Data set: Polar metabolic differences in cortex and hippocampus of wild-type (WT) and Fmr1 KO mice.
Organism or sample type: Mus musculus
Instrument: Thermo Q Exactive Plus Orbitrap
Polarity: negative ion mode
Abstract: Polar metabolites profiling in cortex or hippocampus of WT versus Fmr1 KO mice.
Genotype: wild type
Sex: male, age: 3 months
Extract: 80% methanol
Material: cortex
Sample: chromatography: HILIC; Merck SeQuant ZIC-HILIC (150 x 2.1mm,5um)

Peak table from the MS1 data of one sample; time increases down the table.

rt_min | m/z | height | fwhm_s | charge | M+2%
9.70 | 201.113 | 4.0e4 | 23 | - | -
9.70 | 455.911 | 3.5e4 | 19 | - | -
9.70 | 319.036 | 3.1e4 | 19 | - | -
9.72 | 457.889 | 2.8e5 | 14 | 1 | 3
9.72 | 176.927 | 1.7e5 | 7 | - | -
9.72 | 420.022 | 1.6e5 | 14 | - | -
9.72 | 96.999 | 1.4e5 | 9 | - | -
9.72 | 96.963 | 1.3e5 | 9 | - | -
9.72 | 78.953 | 9.7e4 | 7 | - | -
9.72 | 433.943 | 9.2e4 | 14 | - | -
9.72 | 531.920 | 8.6e4 | 10 | - | -
9.72 | 194.958 | 7.0e4 | 6 | - | -
9.72 | 314.880 | 6.5e4 | 19 | - | -
9.72 | 294.928 | 4.9e4 | 15 | - | -
9.72 | 177.011 | 4.3e4 | 16 | - | -
9.72 | 232.893 | 3.3e4 | 4 | - | -
9.75 | 71.012 | 2.1e5 | 9 | - | -
9.75 | 123.044 | 2.0e5 | 199 | - | -
9.75 | 448.912 | 1.2e5 | 13 | 1 | -
9.75 | 80.964 | 8.8e4 | 36 | - | -
9.75 | 152.926 | 7.3e4 | 29 | - | -
9.75 | 154.086 | 6.6e4 | 27 | - | -
9.75 | 479.870 | 5.5e4 | 17 | - | -
9.75 | 155.107 | 3.7e4 | 23 | - | -
9.75 | 221.154 | 3.4e4 | 6 | - | -
9.75 | 250.145 | 3.3e4 | 10 | - | -
9.75 | 237.982 | 3.2e4 | 3 | - | -
9.77 | 80.962 | 3.0e5 | 14 | - | -
9.77 | 198.917 | 2.0e5 | 27 | - | -
9.77 | 136.948 | 1.2e5 | 33 | - | -
9.77 | 216.916 | 6.8e4 | 22 | - | -
9.77 | 153.091 | 5.6e4 | 48 | - | -
9.77 | 164.071 | 5.3e4 | 17 | - | -
9.77 | 156.935 | 5.0e4 | 6 | - | -
9.77 | 140.976 | 4.9e4 | 17 | - | -
9.77 | 167.001 | 3.7e4 | 9 | - | -
9.77 | 160.929 | 3.6e4 | 6 | - | -
9.77 | 308.978 | 3.5e4 | 9 | - | -
9.77 | 367.065 | 3.4e4 | 16 | - | -
9.77 | 284.062 | 3.1e4 | 4 | - | -
9.77 | 414.868 | 3.4e4 | 17 | - | -
9.79 | 415.846 | 2.9e5 | 12 | - | -
9.79 | 266.088 | 1.3e5 | 19 | 1 | -
9.79 | 298.859 | 1.2e5 | 12 | - | -
9.79 | 231.135 | 1.1e5 | 20 | - | -
9.79 | 416.842 | 1.1e5 | 13 | 1 | -
9.79 | 323.048 | 9.9e4 | 14 | - | -
9.79 | 488.878 | 9.3e4 | 13 | - | -
9.79 | 135.944 | 8.2e4 | 16 | - | -
9.79 | 364.065 | 6.3e4 | 15 | - | -
9.79 | 426.819 | 4.9e4 | 6 | - | -
9.79 | 586.855 | 4.4e4 | 13 | - | -
9.79 | 510.861 | 3.5e4 | 13 | - | -
9.79 | 421.025 | 3.5e4 | 9 | - | -
9.80 | 398.886 | 9.9e4 | 18 | - | -
9.82 | 412.870 | 1.3e5 | 20 | - | -
9.82 | 118.950 | 1.2e5 | 29 | - | -
9.82 | 103.002 | 8.3e4 | 24 | - | -
9.82 | 261.038 | 8.0e4 | 19 | - | -
9.82 | 194.960 | 5.1e4 | 6 | - | -
9.82 | 246.073 | 4.7e4 | 25 | - | -
9.82 | 381.084 | 3.8e4 | 16 | - | -
9.82 | 317.868 | 3.4e4 | 12 | - | -
9.82 | 388.821 | 3.2e4 | 13 | - | -
9.82 | 634.746 | 7.4e4 | 12 | - | -
9.82 | 380.945 | 3.2e4 | 16 | - | -
9.84 | 115.075 | 3.2e5 | 96 | - | -
9.84 | 390.901 | 2.4e5 | 18 | - | -
9.84 | 133.008 | 2.3e5 | 9 | - | -
9.84 | 610.800 | 1.8e5 | 13 | - | -
9.84 | 416.851 | 1.1e5 | 11 | - | -
9.84 | 534.805 | 7.6e4 | 13 | - | -
9.84 | 652.757 | 6.6e4 | 16 | 1 | -
9.84 | 132.963 | 6.6e4 | 9 | - | -
9.84 | 554.780 | 6.3e4 | 17 | - | -
9.84 | 330.880 | 4.6e4 | 26 | - | -
9.84 | 149.060 | 4.4e4 | 14 | - | -
9.84 | 186.114 | 3.6e4 | 9 | - | -
9.84 | 462.103 | 3.5e4 | 16 | - | -
9.84 | 137.060 | 3.3e4 | 11 | - | -
9.85 | 436.828 | 1.5e5 | 19 | - | -
9.85 | 478.922 | 4.0e4 | 16 | - | -
9.87 | 334.063 | 7.9e4 | 17 | 1 | -
9.87 | 308.058 | 6.8e4 | 21 | - | -
9.87 | 264.952 | 5.1e4 | 4 | - | -
9.87 | 232.902 | 4.9e4 | 23 | - | -
9.87 | 182.996 | 4.5e4 | 10 | - | -
9.87 | 133.027 | 3.7e4 | 10 | - | -
9.89 | 435.119 | 2.4e5 | 24 | - | -
9.89 | 224.033 | 5.4e4 | 10 | - | -
9.89 | 254.937 | 3.3e4 | 17 | - | -
9.89 | 231.098 | 1.1e5 | 22 | 1 | -
9.91 | 412.882 | 1.3e5 | 22 | - | -
9.91 | 194.939 | 1.0e5 | 6 | - | -
9.91 | 133.062 | 9.7e4 | 11 | - | -
9.91 | 447.058 | 9.2e4 | 19 | - | -
9.91 | 213.185 | 5.6e4 | 50 | - | -
9.91 | 526.824 | 3.4e4 | 17 | - | -
9.91 | 154.061 | 3.2e4 | 9 | - | -
9.91 | 428.857 | 3.1e4 | 4 | - | -
9.92 | 387.117 | 3.9e4 | 20 | 1 | -
9.94 | 274.025 | 3.0e5 | 11 | 1 | -
9.94 | 346.056 | 3.0e5 | 3 | - | -
9.94 | 130.050 | 2.0e5 | 6 | - | -
9.94 | 145.061 | 1.5e5 | 6 | - | -
9.94 | 317.032 | 6.6e4 | 4 | - | -
9.94 | 190.017 | 3.4e4 | 6 | - | -
9.94 | 349.022 | 1.9e5 | 14 | - | -
9.94 | 348.026 | 4.8e4 | 14 | - | -
9.94 | 260.125 | 3.1e4 | 14 | - | -
9.96 | 72.992 | 2.0e5 | 19 | - | -
9.96 | 96.976 | 7.8e4 | 7 | - | -
9.96 | 201.981 | 6.6e4 | 13 | - | -
9.96 | 96.937 | 5.3e4 | 16 | - | -
9.96 | 436.123 | 4.1e4 | 26 | - | -
9.96 | 78.935 | 3.7e4 | 10 | - | -
9.96 | 338.989 | 3.3e4 | 16 | - | -
9.96 | 206.163 | 3.3e4 | 7 | - | -
9.98 | 261.029 | 2.1e5 | 24 | 1 | -
9.98 | 237.980 | 1.1e5 | 11 | - | -
9.98 | 290.982 | 9.5e4 | 8 | - | -
9.98 | 409.146 | 9.2e4 | 13 | 1 | -
9.98 | 625.934 | 6.7e4 | 26 | - | -
9.98 | 91.027 | 4.8e4 | 27 | - | -
9.98 | 474.813 | 4.5e4 | 28 | - | -
9.98 | 263.976 | 4.0e4 | 4 | - | -
9.98 | 129.038 | 3.0e4 | 9 | - | -
9.99 | 434.864 | 4.3e4 | 17 | - | -
10.01 | 133.018 | 3.1e5 | 22 | - | -
10.01 | 157.991 | 2.6e5 | 17 | - | -
10.01 | 296.978 | 1.5e5 | 13 | - | -
10.01 | 312.978 | 1.1e5 | 10 | - | -
10.01 | 423.162 | 1.0e5 | 11 | 1 | -
10.01 | 386.970 | 9.1e4 | 7 | - | -
10.01 | 179.046 | 7.5e4 | 9 | - | -
10.01 | 351.038 | 6.5e4 | 13 | - | -
10.01 | 210.007 | 5.2e4 | 19 | - | -
10.01 | 437.177 | 4.6e4 | 32 | - | -
10.01 | 356.862 | 4.1e4 | 16 | - | -
10.01 | 395.130 | 3.9e4 | 11 | - | -
10.01 | 258.182 | 3.8e4 | 10 | - | -
10.01 | 196.894 | 3.5e4 | 9 | - | -
10.01 | 113.060 | 3.2e4 | 9 | - | -
10.01 | 240.992 | 3.2e4 | 7 | - | -
10.01 | 494.000 | 3.2e4 | 14 | - | -
10.01 | 308.992 | 8.2e4 | 8 | - | -
10.01 | 662.990 | 4.3e4 | 14 | - | -
10.01 | 253.998 | 4.2e4 | 16 | - | -
10.03 | 311.169 | 3.1e5 | 20 | - | -
10.03 | 297.153 | 1.5e5 | 19 | - | -
10.03 | 314.065 | 1.0e5 | 17 | - | -
10.03 | 133.022 | 7.8e4 | 11 | - | -
10.03 | 326.188 | 7.2e4 | 20 | - | -
10.03 | 280.068 | 5.3e4 | 6 | - | -
10.03 | 139.006 | 5.1e4 | 14 | - | -
10.03 | 110.999 | 4.3e4 | 16 | - | -
10.03 | 123.901 | 4.2e4 | 9 | - | -
10.03 | 94.029 | 4.2e4 | 16 | - | -
10.03 | 93.016 | 4.2e4 | 7 | - | -
10.04 | 339.200 | 1.6e5 | 16 | - | -
10.06 | 527.957 | 3.1e5 | 21 | 1 | -
10.06 | 652.047 | 2.1e5 | 22 | 1 | -
10.06 | 387.010 | 1.4e5 | 9 | 1 | -
10.06 | 219.036 | 8.4e4 | 19 | - | -
10.06 | 237.902 | 7.7e4 | 13 | - | -
10.06 | 159.029 | 7.6e4 | 20 | - | -
10.06 | 241.012 | 5.6e4 | 14 | - | -
10.06 | 177.040 | 5.2e4 | 19 | - | -
10.06 | 133.026 | 5.1e4 | 10 | - | -
10.06 | 138.979 | 3.6e4 | 9 | - | -
10.06 | 238.906 | 3.3e4 | 11 | - | -
10.06 | 446.977 | 3.1e4 | 9 | - | -
10.06 | 178.977 | 3.0e4 | 9 | - | -
10.06 | 325.184 | 3.3e5 | 19 | - | -
10.06 | 265.148 | 1.4e5 | 24 | 1 | -
10.06 | 536.041 | 1.2e5 | 13 | - | -
10.06 | 398.956 | 1.2e5 | 9 | - | -
10.06 | 394.847 | 8.7e4 | 9 | - | -
10.06 | 500.972 | 3.0e4 | 14 | - | -
10.08 | 279.567 | 1.6e5 | 17 | - | -
10.08 | 316.954 | 1.6e5 | 9 | - | -
10.08 | 96.008 | 1.5e5 | 6 | - | -
10.08 | 255.913 | 9.4e4 | 13 | - | -
10.08 | 417.021 | 8.5e4 | 12 | - | -
10.08 | 256.910 | 6.7e4 | 10 | - | -
10.08 | 298.046 | 5.3e4 | 10 | - | -
10.08 | 435.055 | 4.6e4 | 10 | - | -
10.08 | 83.012 | 3.8e4 | 11 | - | -
10.08 | 496.932 | 3.6e4 | 9 | - | -
10.08 | 369.977 | 3.6e4 | 9 | - | -
10.08 | 225.985 | 3.5e4 | 10 | - | -
10.08 | 103.039 | 3.0e4 | 11 | - | -
10.08 | 296.870 | 1.1e5 | 13 | - | -
10.08 | 284.023 | 7.3e4 | 10 | - | -
10.08 | 315.958 | 5.6e4 | 10 | - | -
10.08 | 238.899 | 5.4e4 | 11 | - | -
10.08 | 545.968 | 4.6e4 | 13 | - | -
10.08 | 374.847 | 3.0e4 | 13 | - | -
10.10 | 314.880 | 3.3e5 | 11 | - | -
10.10 | 482.102 | 2.4e5 | 17 | 1 | -
